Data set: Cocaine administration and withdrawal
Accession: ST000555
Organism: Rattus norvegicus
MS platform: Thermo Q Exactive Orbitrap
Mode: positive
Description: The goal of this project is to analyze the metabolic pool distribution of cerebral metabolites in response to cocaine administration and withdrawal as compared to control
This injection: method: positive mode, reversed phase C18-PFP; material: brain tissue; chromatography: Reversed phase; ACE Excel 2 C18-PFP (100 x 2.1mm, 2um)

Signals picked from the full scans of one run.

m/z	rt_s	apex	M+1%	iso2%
432.5	43	9.3e4	-	-
159.1	43	9.2e4	-	-
261.0	43	8.2e4	-	-
262.1	43	5.2e4	-	-
522.7	43	4.3e4	-	-
361.1	43	4.1e4	-	-
376.8	43	4.0e4	-	-
529.9	43	3.7e4	56	-
352.9	43	3.5e4	-	-
129.2	43	3.5e4	-	-
489.9	43	3.0e4	-	-
271.0	43	2.9e4	-	-
447.1	43	2.7e4	-	-
282.1	43	7.7e4	-	-
538.1	43	5.5e4	-	-
270.8	43	4.2e4	-	-
796.8	43	4.1e4	67	-
627.7	43	3.4e4	-	-
454.2	43	3.3e4	-	-
370.9	43	2.9e4	-	-
978.2	43	2.9e4	-	-
266.2	43	2.8e4	-	-
552.8	43	2.8e4	50	-
154.2	43	2.4e4	-	-
455.0	44	9.7e4	17	-
514.9	44	8.8e4	23	-
157.0	44	8.4e4	-	-
774.6	44	7.4e4	29	15
133.2	44	7.1e4	-	-
272.2	44	5.3e4	-	-
880.1	44	4.8e4	-	-
432.1	44	4.5e4	-	-
284.0	44	4.0e4	-	-
894.7	44	3.6e4	31	-
601.8	44	3.6e4	-	-
636.0	44	3.1e4	-	-
265.1	44	3.1e4	-	-
684.2	44	3.1e4	-	-
882.0	44	3.0e4	-	-
422.9	44	2.8e4	-	-
342.9	44	1.0e5	-	-
282.8	44	9.4e4	-	-
134.1	44	6.0e4	-	-
661.3	44	5.2e4	-	-
701.7	44	3.9e4	28	-
446.1	44	3.6e4	-	-
676.5	44	3.3e4	-	-
329.1	44	2.9e4	-	-
698.9	44	2.7e4	-	-
434.7	44	2.4e4	-	-
977.5	45	2.8e4	-	-
759.5	45	2.7e4	-	-
457.8	45	1.2e5	37	-
176.1	45	9.0e4	-	-
207.1	45	8.9e4	-	-
213.1	45	7.3e4	-	-
288.0	45	7.3e4	-	-
342.3	45	5.5e4	-	-
239.1	45	5.1e4	-	-
449.8	45	4.5e4	-	-
336.1	45	5.6e4	-	-
442.8	45	5.3e4	-	-
417.0	45	5.2e4	34	-
393.7	45	5.1e4	18	-
383.1	45	2.4e4	-	-
399.6	46	4.4e4	-	-
432.8	46	3.2e4	-	-
303.0	46	2.9e4	-	-
161.2	46	8.0e4	-	-
190.2	47	1.1e5	-	-
238.1	47	6.9e4	-	-
318.9	47	3.7e4	-	-
235.2	47	6.1e4	-	-
266.1	47	6.1e4	26	-
247.1	47	6.0e4	-	-
279.0	47	4.2e4	-	-
653.6	47	3.4e4	23	-
217.1	47	2.9e4	-	-
450.7	47	2.6e4	-	-
276.2	47	2.4e4	-	-
555.7	48	5.4e4	-	-
426.9	48	5.2e4	-	-
171.1	48	4.4e4	-	-
525.6	48	9.3e4	27	-
606.7	48	6.7e4	28	-
606.0	48	3.6e4	-	-
428.8	49	6.2e4	18	-
856.5	49	5.2e4	35	15
774.9	49	4.4e4	-	-
428.1	49	4.2e4	-	-
155.1	49	3.5e4	-	-
805.7	49	3.1e4	-	-
775.7	49	7.9e4	22	-
676.8	49	2.8e4	-	-
678.9	50	1.2e5	27	-
342.9	50	4.4e4	-	-
503.2	50	2.9e4	-	-
678.1	50	2.7e4	-	-
503.9	50	7.9e4	-	-
325.0	50	6.7e4	-	-
